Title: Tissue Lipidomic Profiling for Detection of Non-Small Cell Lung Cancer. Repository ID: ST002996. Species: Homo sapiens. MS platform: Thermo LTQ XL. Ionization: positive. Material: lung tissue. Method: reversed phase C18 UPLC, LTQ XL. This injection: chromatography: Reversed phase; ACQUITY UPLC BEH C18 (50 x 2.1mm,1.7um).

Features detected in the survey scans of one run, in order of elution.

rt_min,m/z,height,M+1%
5.49,722.533,2.4e5,-
5.49,386.277,2.2e5,-
5.49,354.373,2.0e5,-
5.49,547.471,1.9e5,-
5.49,279.232,1.7e5,-
5.49,824.580,1.7e5,-
5.52,883.532,1.4e6,48
5.52,672.540,7.9e5,54
5.52,802.593,4.9e5,-
5.52,829.677,2.9e5,57
5.52,287.888,2.2e5,-
5.52,534.488,2.1e5,-
5.52,787.528,2.0e5,-
5.52,801.648,1.9e5,-
5.52,681.471,1.9e5,-
5.52,404.388,1.8e5,-
5.52,446.372,1.5e5,-
5.55,698.499,1.9e6,42
5.55,730.468,1.0e6,-
5.55,752.579,3.3e5,-
5.55,827.598,2.0e5,-
5.58,727.573,2.4e6,-
5.58,682.480,4.5e5,49
5.58,520.509,2.9e5,-
5.58,182.633,2.6e5,-
5.58,753.585,2.6e5,-
5.58,820.431,2.1e5,-
5.58,883.597,2.0e5,-
5.58,878.279,2.0e5,-
5.58,715.547,1.9e5,-
5.60,700.572,1.2e6,-
5.60,136.062,1.1e6,-
5.60,811.485,7.0e5,47
5.60,880.582,6.4e5,74
5.60,120.048,6.1e5,-
5.60,711.496,6.0e5,-
5.60,862.620,5.1e5,-
5.60,718.480,5.0e5,47
5.60,905.512,4.9e5,-
5.60,708.555,3.3e5,-
5.60,682.559,3.2e5,56
5.60,502.292,2.8e5,-
5.60,148.060,2.1e5,-
5.60,561.486,1.9e5,-
5.60,174.953,1.8e5,-
5.63,769.498,2.0e6,51
5.63,816.568,1.3e6,-
5.63,729.503,1.1e6,-
5.63,386.377,1.1e6,31
5.63,172.956,9.5e5,-
5.63,821.528,7.9e5,-
5.63,1175.700,7.6e5,59
5.63,140.068,7.0e5,-
5.63,662.475,6.8e5,31
5.63,243.210,5.6e5,-
5.63,135.117,5.1e5,-
5.63,827.449,4.7e5,-
5.63,161.132,4.6e5,-
5.63,768.492,4.5e5,-
5.63,890.587,4.4e5,54
5.63,175.148,4.0e5,-
5.63,131.930,3.8e5,-
5.63,430.747,3.8e5,73
5.63,392.732,3.7e5,-
5.63,274.092,3.3e5,-
5.63,909.548,3.2e5,-
5.63,147.117,3.2e5,-
5.63,1135.707,2.9e5,-
5.63,405.740,2.9e5,-
5.63,189.164,2.8e5,-
5.63,292.102,2.8e5,-
5.63,581.454,2.8e5,-
5.63,203.179,2.7e5,-
5.63,138.058,2.7e5,-
5.63,175.119,2.7e5,-
5.63,287.273,2.7e5,-
5.63,185.077,2.5e5,-
5.63,551.424,2.4e5,-
5.63,149.132,2.4e5,-
5.63,213.983,2.2e5,-
5.63,414.430,2.1e5,-
5.63,360.323,2.1e5,-
5.63,407.332,1.7e5,-
5.63,743.482,1.3e5,-
5.66,712.491,2.8e6,48
5.66,834.526,2.3e6,-
5.66,711.539,1.9e6,42
5.66,363.289,1.1e6,34
5.66,926.572,8.9e5,52
5.66,392.755,8.9e5,-
5.66,817.496,8.7e5,68
5.66,737.512,8.5e5,-
5.66,772.550,6.7e5,-
5.66,845.528,5.7e5,-
5.66,736.548,5.2e5,-
5.66,844.525,5.1e5,-
5.66,799.545,4.9e5,51
5.66,536.503,4.2e5,-
5.66,779.457,4.0e5,-
5.66,365.305,3.9e5,-
